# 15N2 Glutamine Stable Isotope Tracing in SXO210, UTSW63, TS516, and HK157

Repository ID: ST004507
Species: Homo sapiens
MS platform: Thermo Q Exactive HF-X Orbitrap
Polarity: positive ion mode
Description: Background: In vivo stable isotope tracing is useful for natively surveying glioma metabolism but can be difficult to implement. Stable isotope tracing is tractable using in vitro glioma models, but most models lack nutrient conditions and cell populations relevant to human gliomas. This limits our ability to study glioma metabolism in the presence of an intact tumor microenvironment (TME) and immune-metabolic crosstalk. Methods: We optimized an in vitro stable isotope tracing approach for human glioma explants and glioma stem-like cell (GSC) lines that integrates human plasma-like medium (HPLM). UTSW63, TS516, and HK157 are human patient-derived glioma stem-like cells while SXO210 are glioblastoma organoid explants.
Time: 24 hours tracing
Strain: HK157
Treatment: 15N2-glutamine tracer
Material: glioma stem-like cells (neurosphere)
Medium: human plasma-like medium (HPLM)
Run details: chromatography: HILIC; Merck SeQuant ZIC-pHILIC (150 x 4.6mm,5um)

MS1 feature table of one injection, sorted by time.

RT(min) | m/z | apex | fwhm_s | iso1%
7.99 | 234.982 | 4.8e4 | 6 | -
7.99 | 347.032 | 4.5e4 | 9 | -
7.99 | 194.996 | 4.2e4 | 7 | -
7.99 | 473.117 | 3.9e4 | 7 | -
7.99 | 88.052 | 3.3e4 | 5 | -
8.01 | 171.016 | 2.6e5 | 7 | -
8.01 | 208.972 | 9.9e4 | 8 | -
8.01 | 193.995 | 8.2e4 | 8 | -
8.01 | 156.039 | 8.1e4 | 9 | -
8.01 | 304.898 | 7.9e4 | 9 | -
8.01 | 338.883 | 7.7e4 | 13 | -
8.01 | 398.849 | 7.1e4 | 8 | -
8.01 | 126.970 | 6.8e4 | 9 | -
8.01 | 250.956 | 6.2e4 | 5 | -
8.01 | 244.932 | 5.2e4 | 9 | -
8.01 | 260.906 | 4.9e4 | 8 | -
8.01 | 157.036 | 4.8e4 | 6 | -
8.01 | 474.114 | 2.1e4 | 6 | -
8.03 | 382.875 | 4.8e4 | 7 | -
8.03 | 135.977 | 3.5e4 | 6 | -
8.03 | 336.846 | 2.6e4 | 7 | -
8.03 | 133.080 | 2.6e4 | 7 | -
8.05 | 120.003 | 1.2e5 | 7 | -
8.05 | 77.036 | 1.1e5 | 7 | -
8.05 | 94.929 | 7.5e4 | 16 | -
8.05 | 271.016 | 4.0e4 | 8 | -
8.05 | 103.086 | 3.5e4 | 9 | -
8.07 | 144.927 | 1.1e5 | 17 | -
8.07 | 183.061 | 7.2e4 | 9 | -
8.07 | 162.112 | 4.3e4 | 6 | -
8.09 | 285.994 | 7.7e4 | 7 | -
8.09 | 301.969 | 7.0e4 | 8 | -
8.09 | 180.086 | 5.1e4 | 3 | -
8.09 | 409.986 | 3.5e4 | 5 | -
8.09 | 297.081 | 2.7e4 | 10 | -
8.09 | 159.112 | 2.4e4 | 9 | -
8.11 | 244.010 | 1.2e5 | 9 | -
8.11 | 269.127 | 1.0e5 | 22 | -
8.11 | 252.047 | 6.4e4 | 5 | -
8.11 | 225.042 | 4.2e4 | 9 | -
8.11 | 139.111 | 3.8e4 | 16 | -
8.11 | 346.008 | 3.8e4 | 8 | -
8.13 | 243.121 | 2.6e5 | 7 | -
8.13 | 427.104 | 2.4e5 | 6 | -
8.13 | 228.036 | 1.8e5 | 8 | -
8.13 | 91.054 | 1.8e5 | 22 | -
8.13 | 313.142 | 1.6e5 | 87 | -
8.13 | 128.953 | 1.1e5 | 15 | -
8.13 | 300.005 | 9.7e4 | 16 | -
8.13 | 160.901 | 9.1e4 | 14 | -
8.13 | 405.093 | 5.8e4 | 7 | -
8.15 | 551.093 | 2.5e5 | 6 | -
8.15 | 98.984 | 2.3e5 | 9 | -
8.15 | 395.159 | 2.2e5 | 8 | -
8.15 | 284.031 | 2.1e5 | 12 | -
8.15 | 150.013 | 1.7e5 | 9 | -
8.15 | 348.069 | 1.6e5 | 9 | -
8.15 | 557.101 | 1.5e5 | 8 | -
8.15 | 529.110 | 1.4e5 | 5 | -
8.15 | 264.013 | 1.2e5 | 7 | -
8.15 | 666.129 | 1.1e5 | 8 | -
8.15 | 263.049 | 1.1e5 | 7 | -
8.15 | 573.074 | 1.0e5 | 9 | -
8.15 | 311.083 | 9.5e4 | 9 | -
8.15 | 168.963 | 9.4e4 | 7 | -
8.15 | 76.021 | 8.7e4 | 6 | -
8.15 | 146.981 | 8.6e4 | 6 | -
8.15 | 263.073 | 8.3e4 | 7 | -
8.15 | 142.032 | 6.6e4 | 8 | -
8.15 | 245.058 | 6.5e4 | 6 | -
8.15 | 198.052 | 5.5e4 | 8 | -
8.15 | 449.086 | 5.3e4 | 8 | -
8.15 | 491.156 | 5.1e4 | 8 | -
8.15 | 269.099 | 4.7e4 | 9 | -
8.15 | 157.133 | 4.6e4 | 13 | -
8.15 | 372.100 | 4.3e4 | 9 | -
8.15 | 268.132 | 4.3e4 | 8 | -
8.15 | 134.117 | 4.1e4 | 8 | -
8.17 | 340.027 | 2.4e5 | 8 | -
8.17 | 224.838 | 2.3e5 | 10 | -
8.17 | 238.044 | 2.2e5 | 9 | -
8.17 | 100.021 | 1.7e5 | 7 | -
8.17 | 165.987 | 1.2e5 | 6 | -
8.17 | 162.021 | 1.1e5 | 13 | -
8.17 | 366.023 | 1.1e5 | 8 | -
8.17 | 77.021 | 8.8e4 | 7 | -
8.17 | 270.147 | 8.3e4 | 6 | -
8.17 | 369.024 | 6.6e4 | 7 | -
8.17 | 187.126 | 5.4e4 | 21 | -
8.17 | 417.142 | 4.9e4 | 7 | -
8.19 | 107.047 | 1.9e5 | 7 | -
8.19 | 291.063 | 1.1e5 | 6 | -
8.19 | 386.067 | 6.1e4 | 6 | -
8.19 | 172.152 | 5.7e4 | 14 | -
8.19 | 122.056 | 4.8e4 | 15 | -
8.21 | 166.107 | 2.8e5 | 393 | -
8.21 | 136.061 | 2.1e5 | 10 | -
8.21 | 233.058 | 1.8e5 | 12 | -
8.21 | 353.050 | 1.7e5 | 10 | -
8.21 | 405.983 | 1.3e5 | 14 | -
8.21 | 227.063 | 1.2e5 | 23 | -
8.21 | 81.044 | 9.9e4 | 15 | -
8.21 | 384.001 | 8.8e4 | 9 | -
8.21 | 199.180 | 8.4e4 | 99 | -
8.23 | 85.028 | 1.8e5 | 6 | -
8.23 | 391.006 | 1.1e5 | 7 | -
8.23 | 205.081 | 9.5e4 | 14 | -
8.24 | 114.055 | 1.3e5 | 9 | -
8.24 | 220.066 | 9.5e4 | 5 | -
8.24 | 208.169 | 8.4e4 | 16 | -
8.24 | 414.988 | 8.0e4 | 7 | -
8.24 | 141.065 | 6.1e4 | 6 | -
8.24 | 146.081 | 5.1e4 | 15 | -
8.26 | 210.079 | 2.7e5 | 10 | -
8.26 | 154.016 | 2.6e5 | 6 | -
8.26 | 362.055 | 2.2e5 | 7 | -
8.26 | 223.063 | 2.0e5 | 5 | -
8.26 | 171.076 | 1.4e5 | 7 | -
8.26 | 245.953 | 1.4e5 | 8 | -
8.26 | 378.029 | 1.3e5 | 7 | -
8.26 | 99.055 | 1.3e5 | 246 | -
8.26 | 375.089 | 8.2e4 | 9 | -
8.26 | 115.086 | 7.4e4 | 7 | -
8.26 | 153.063 | 7.4e4 | 7 | -
8.26 | 403.130 | 7.0e4 | 15 | -
8.26 | 82.065 | 6.4e4 | 8 | -
8.26 | 77.622 | 5.9e4 | 15 | -
8.26 | 100.312 | 5.8e4 | 8 | -
8.26 | 80.306 | 5.2e4 | 14 | -
8.26 | 100.039 | 5.1e4 | 22 | -
8.28 | 116.070 | 3.1e5 | 20 | -
8.28 | 224.840 | 2.9e5 | 10 | -
8.28 | 171.112 | 2.5e5 | 296 | -
8.28 | 399.014 | 2.5e5 | 7 | -
8.28 | 171.039 | 2.4e5 | 5 | -
8.28 | 383.040 | 2.3e5 | 7 | -
8.28 | 245.112 | 2.2e5 | 8 | -
8.28 | 377.031 | 2.1e5 | 7 | -
8.28 | 384.037 | 1.7e5 | 7 | -
8.28 | 248.034 | 1.6e5 | 14 | -
8.28 | 370.002 | 1.4e5 | 5 | -
8.28 | 420.995 | 1.2e5 | 6 | -
8.28 | 300.860 | 1.2e5 | 15 | -
8.28 | 307.025 | 9.8e4 | 7 | -
8.28 | 98.060 | 8.6e4 | 16 | -
8.28 | 448.117 | 7.5e4 | 12 | -
8.28 | 224.968 | 7.0e4 | 5 | -
8.28 | 190.107 | 6.9e4 | 21 | -
8.28 | 77.578 | 6.9e4 | 8 | -
8.28 | 243.037 | 5.7e4 | 27 | -
8.30 | 187.013 | 2.8e5 | 6 | -
8.30 | 223.971 | 2.0e5 | 9 | -
8.30 | 226.037 | 1.7e5 | 8 | -
8.30 | 400.010 | 1.3e5 | 3 | -
8.30 | 415.984 | 1.1e5 | 5 | -
8.30 | 104.126 | 1.1e5 | 21 | -
8.30 | 230.976 | 1.0e5 | 8 | -
8.30 | 119.089 | 9.6e4 | 20 | -
8.30 | 74.060 | 8.2e4 | 21 | -
8.30 | 393.005 | 7.9e4 | 7 | -
8.30 | 383.076 | 7.3e4 | 8 | -
8.30 | 465.143 | 5.6e4 | 20 | -
8.32 | 374.095 | 3.3e5 | 7 | -
8.32 | 229.979 | 2.6e5 | 10 | -
8.32 | 91.054 | 1.8e5 | 7 | -
8.32 | 215.002 | 9.4e4 | 12 | -
8.32 | 336.139 | 9.0e4 | 7 | -
8.32 | 385.151 | 7.7e4 | 8 | -
8.32 | 199.998 | 4.2e4 | 16 | -
8.34 | 358.120 | 2.7e5 | 9 | -
8.34 | 79.989 | 1.3e5 | 56 | -
8.36 | 144.065 | 2.0e5 | 8 | -
8.36 | 209.068 | 2.7e4 | 6 | -
8.36 | 148.114 | 2.5e4 | 15 | -
8.38 | 163.072 | 6.0e4 | 6 | -
8.38 | 392.870 | 2.1e4 | 13 | -
8.40 | 89.036 | 1.0e5 | 5 | -
8.40 | 490.109 | 4.8e4 | 9 | -
8.40 | 392.964 | 4.3e4 | 5 | -
8.40 | 369.024 | 4.1e4 | 6 | -
8.40 | 273.922 | 3.8e4 | 6 | -
8.40 | 97.076 | 3.7e4 | 8 | -
8.40 | 511.094 | 3.3e4 | 7 | -
8.40 | 139.050 | 2.6e4 | 25 | -
8.40 | 207.158 | 2.5e4 | 27 | -
8.42 | 199.990 | 2.2e5 | 8 | -
8.42 | 74.023 | 2.0e5 | 7 | -
8.42 | 179.005 | 1.9e5 | 7 | -
8.42 | 215.964 | 1.9e5 | 8 | -
8.42 | 194.979 | 1.3e5 | 7 | -
8.42 | 116.034 | 1.3e5 | 5 | -
8.42 | 489.112 | 1.0e5 | 8 | -
8.42 | 209.956 | 8.6e4 | 8 | -
8.42 | 231.938 | 8.0e4 | 7 | -
8.42 | 370.982 | 7.9e4 | 5 | -
8.42 | 200.987 | 7.0e4 | 6 | -
8.42 | 333.026 | 6.5e4 | 6 | -
8.42 | 260.073 | 5.6e4 | 7 | -
8.42 | 74.024 | 5.5e4 | 5 | -
8.42 | 371.979 | 5.4e4 | 5 | -
8.42 | 216.961 | 5.0e4 | 6 | -
8.42 | 75.021 | 4.9e4 | 6 | -
8.42 | 386.956 | 4.7e4 | 5 | -
8.42 | 97.028 | 4.4e4 | 15 | -
8.42 | 276.047 | 4.3e4 | 6 | -
8.42 | 251.940 | 3.9e4 | 6 | -
8.42 | 376.990 | 3.6e4 | 5 | -
8.42 | 276.166 | 3.5e4 | 7 | -
8.42 | 319.876 | 2.4e4 | 21 | -
8.44 | 89.036 | 1.7e5 | 5 | -
8.44 | 464.080 | 9.4e4 | 7 | -
8.44 | 355.009 | 5.6e4 | 7 | -
8.44 | 486.062 | 5.5e4 | 5 | -
8.44 | 524.018 | 3.5e4 | 5 | -
8.44 | 122.073 | 3.4e4 | 27 | -
8.44 | 330.045 | 2.9e4 | 7 | -
8.44 | 204.097 | 2.9e4 | 22 | -
8.44 | 160.060 | 2.3e4 | 18 | -
8.44 | 121.101 | 2.1e4 | 12 | -
8.46 | 91.054 | 1.7e5 | 22 | -
8.46 | 112.895 | 9.8e4 | 19 | -
8.46 | 231.097 | 6.5e4 | 12 | -
8.46 | 508.044 | 5.0e4 | 6 | -
8.46 | 98.919 | 4.7e4 | 18 | -
8.46 | 530.026 | 3.7e4 | 6 | -
8.46 | 88.112 | 3.3e4 | 16 | -
8.46 | 442.856 | 2.8e4 | 9 | -
8.46 | 107.966 | 2.8e4 | 9 | -
8.48 | 305.016 | 4.2e4 | 9 | -
8.48 | 199.038 | 4.1e4 | 16 | -
8.48 | 727.025 | 3.0e4 | 6 | -
8.48 | 468.852 | 2.6e4 | 14 | -
8.48 | 184.919 | 2.5e4 | 11 | -
8.50 | 372.070 | 2.1e5 | 8 | 19
8.50 | 338.883 | 8.1e4 | 18 | -
8.50 | 293.096 | 6.8e4 | 14 | -
8.50 | 159.087 | 6.6e4 | 8 | -
8.50 | 683.062 | 5.9e4 | 7 | -
8.50 | 398.849 | 5.6e4 | 18 | -
8.50 | 349.054 | 5.1e4 | 12 | -
8.50 | 328.080 | 4.6e4 | 12 | -
8.50 | 382.875 | 4.5e4 | 16 | -
8.50 | 278.902 | 3.8e4 | 14 | -
8.50 | 406.955 | 3.4e4 | 8 | -
8.50 | 428.936 | 3.2e4 | 5 | -
8.50 | 277.115 | 2.7e4 | 6 | -
8.50 | 396.841 | 2.7e4 | 15 | -
8.50 | 326.998 | 2.6e4 | 7 | -
8.50 | 310.070 | 2.4e4 | 8 | -
8.51 | 375.007 | 2.9e5 | 9 | 10
8.51 | 390.981 | 2.3e5 | 8 | 15
8.51 | 160.901 | 1.9e5 | 23 | -
8.51 | 80.948 | 1.5e5 | 20 | -
8.51 | 661.080 | 8.3e4 | 8 | -
8.51 | 412.963 | 7.3e4 | 7 | -
8.51 | 396.989 | 7.0e4 | 7 | -
8.51 | 287.054 | 6.7e4 | 11 | -
8.51 | 322.909 | 6.6e4 | 11 | -
8.51 | 104.109 | 6.5e4 | 14 | -
8.51 | 335.037 | 6.2e4 | 8 | -
8.51 | 349.006 | 5.2e4 | 8 | -
8.51 | 346.019 | 5.0e4 | 12 | -
8.51 | 390.080 | 5.0e4 | 9 | -
8.51 | 285.118 | 4.7e4 | 8 | -
8.51 | 370.998 | 4.0e4 | 9 | -
8.51 | 162.899 | 3.8e4 | 12 | -
8.51 | 368.001 | 3.4e4 | 7 | -
8.51 | 705.044 | 3.2e4 | 8 | -
8.51 | 282.117 | 3.1e4 | 8 | -
8.51 | 311.133 | 3.1e4 | 8 | -
8.51 | 336.846 | 3.1e4 | 11 | -
8.51 | 255.037 | 3.0e4 | 13 | -
8.51 | 294.876 | 3.0e4 | 15 | -
8.51 | 176.875 | 3.0e4 | 19 | -
8.51 | 250.024 | 2.9e4 | 28 | -
8.51 | 239.063 | 2.9e4 | 14 | -
8.51 | 138.066 | 2.7e4 | 14 | -
8.51 | 274.273 | 2.6e4 | 9 | -
8.51 | 118.062 | 2.4e4 | 27 | -
8.51 | 304.100 | 2.4e4 | 6 | -
8.51 | 542.131 | 2.2e4 | 6 | -
8.53 | 217.081 | 9.3e4 | 11 | -
8.53 | 205.081 | 7.0e4 | 12 | -
8.53 | 310.112 | 5.6e4 | 9 | -
8.53 | 82.945 | 5.1e4 | 13 | -
8.53 | 260.906 | 5.0e4 | 9 | -
8.53 | 292.101 | 4.8e4 | 7 | -
8.53 | 518.898 | 3.6e4 | 15 | -
8.53 | 210.997 | 3.3e4 | 22 | -
8.53 | 114.892 | 3.3e4 | 21 | -
8.53 | 139.111 | 3.0e4 | 28 | -
8.53 | 254.979 | 2.1e4 | 19 | -
8.55 | 96.922 | 1.6e5 | 19 | -
8.55 | 315.066 | 1.4e5 | 13 | 20
8.55 | 320.872 | 7.8e4 | 16 | -
8.55 | 337.048 | 5.9e4 | 15 | -
8.55 | 244.932 | 3.6e4 | 22 | -
8.55 | 400.886 | 2.5e4 | 9 | -
8.55 | 303.902 | 2.4e4 | 8 | -
8.55 | 396.915 | 2.3e4 | 7 | -
8.55 | 380.867 | 2.2e4 | 13 | -
8.57 | 304.898 | 9.5e4 | 14 | -
8.57 | 262.150 | 4.4e4 | 13 | -
8.57 | 374.902 | 2.2e4 | 19 | -
8.57 | 337.887 | 2.1e4 | 12 | -
8.57 | 517.903 | 2.1e4 | 16 | -
8.57 | 110.060 | 2.1e4 | 8 | -
8.59 | 88.050 | 2.0e5 | 228 | -
8.59 | 494.044 | 8.5e4 | 9 | -
8.59 | 271.103 | 3.9e4 | 11 | -
8.59 | 146.925 | 3.4e4 | 5 | -
8.59 | 149.044 | 2.1e4 | 11 | -
8.61 | 212.052 | 3.0e5 | 7 | -
8.61 | 190.070 | 1.5e5 | 7 | -
8.61 | 228.026 | 9.8e4 | 8 | -
8.61 | 191.067 | 5.7e4 | 7 | -
8.61 | 516.026 | 4.1e4 | 11 | -
8.61 | 118.064 | 3.9e4 | 13 | -
8.61 | 531.999 | 3.0e4 | 11 | -
8.61 | 261.155 | 2.8e4 | 7 | -
8.61 | 159.112 | 2.7e4 | 18 | -
8.61 | 301.921 | 2.4e4 | 7 | -
8.63 | 223.945 | 2.3e5 | 11 | -
8.63 | 207.971 | 2.3e5 | 11 | -
8.63 | 241.985 | 1.2e5 | 12 | -
8.63 | 120.966 | 1.0e5 | 13 | -
8.63 | 220.003 | 1.0e5 | 13 | -
8.63 | 239.919 | 8.5e4 | 12 | -
8.63 | 85.041 | 5.4e4 | 7 | -
8.63 | 124.937 | 4.8e4 | 12 | -
8.63 | 363.968 | 4.6e4 | 9 | -
8.63 | 260.052 | 4.3e4 | 6 | -
8.63 | 203.961 | 3.9e4 | 11 | -
8.63 | 361.932 | 3.1e4 | 8 | -
8.63 | 380.937 | 2.9e4 | 9 | -
8.65 | 283.044 | 1.6e5 | 8 | -
8.65 | 305.026 | 1.3e5 | 8 | -
8.65 | 327.008 | 1.2e5 | 8 | -
8.65 | 364.993 | 1.1e5 | 7 | -
8.65 | 472.062 | 1.1e5 | 12 | -
8.65 | 263.966 | 9.6e4 | 13 | -
8.65 | 348.990 | 9.3e4 | 7 | -
8.65 | 217.937 | 8.1e4 | 11 | -
8.65 | 205.034 | 7.8e4 | 12 | -
8.65 | 468.966 | 7.7e4 | 8 | -
8.65 | 279.940 | 7.6e4 | 11 | -
8.65 | 339.948 | 5.0e4 | 11 | -
8.65 | 257.958 | 4.9e4 | 9 | -
8.65 | 386.974 | 4.8e4 | 7 | -
8.65 | 490.948 | 4.4e4 | 7 | -
8.65 | 342.982 | 4.1e4 | 7 | -
8.65 | 367.940 | 3.7e4 | 7 | -
8.65 | 383.914 | 3.2e4 | 8 | -
8.65 | 380.966 | 3.0e4 | 6 | -
8.65 | 198.943 | 3.0e4 | 9 | -
8.65 | 285.948 | 2.6e4 | 5 | -
8.65 | 299.120 | 2.5e4 | 9 | -
8.65 | 499.057 | 2.5e4 | 6 | -
8.67 | 179.982 | 3.1e5 | 9 | -
8.67 | 277.138 | 1.6e5 | 7 | -
8.67 | 400.146 | 9.6e4 | 7 | -
8.67 | 343.011 | 9.5e4 | 6 | -
8.67 | 364.964 | 8.0e4 | 8 | -
8.67 | 345.958 | 7.1e4 | 9 | -
8.67 | 374.038 | 4.2e4 | 13 | -
8.67 | 402.949 | 3.3e4 | 6 | -
8.67 | 263.938 | 3.1e4 | 9 | -
8.67 | 506.921 | 3.0e4 | 6 | -
8.67 | 151.096 | 2.5e4 | 16 | -
8.67 | 467.941 | 2.4e4 | 11 | -
8.67 | 167.979 | 2.4e4 | 6 | -
8.67 | 488.000 | 2.3e4 | 6 | -
8.69 | 239.069 | 2.2e5 | 9 | -
8.69 | 379.941 | 4.4e4 | 13 | -
8.69 | 144.982 | 4.1e4 | 77 | -
8.69 | 509.008 | 3.9e4 | 7 | 49
8.69 | 467.989 | 3.7e4 | 5 | -
8.69 | 389.972 | 2.9e4 | 7 | -
8.69 | 348.044 | 2.6e4 | 5 | -
8.69 | 259.128 | 2.5e4 | 8 | -
8.71 | 400.139 | 3.0e5 | 21 | -
8.71 | 261.050 | 6.2e4 | 7 | -
8.71 | 452.015 | 4.1e4 | 9 | -
8.71 | 384.113 | 3.8e4 | 8 | -
8.71 | 383.964 | 3.6e4 | 14 | -
8.71 | 487.026 | 3.4e4 | 10 | -
8.73 | 346.008 | 3.1e5 | 12 | 17
8.73 | 401.136 | 2.5e5 | 16 | -
8.73 | 402.133 | 1.2e5 | 20 | -
8.73 | 367.990 | 8.0e4 | 7 | -
8.73 | 312.176 | 7.9e4 | 12 | -
8.73 | 277.024 | 7.0e4 | 13 | -
8.73 | 518.011 | 4.2e4 | 10 | -
8.73 | 403.012 | 3.5e4 | 6 | -
8.73 | 214.983 | 3.1e4 | 26 | -
8.73 | 599.092 | 2.8e4 | 7 | -
8.73 | 347.049 | 2.4e4 | 12 | -
8.73 | 162.034 | 2.3e4 | 23 | -
8.73 | 132.084 | 2.0e4 | 7 | -
8.75 | 219.026 | 1.7e5 | 7 | -
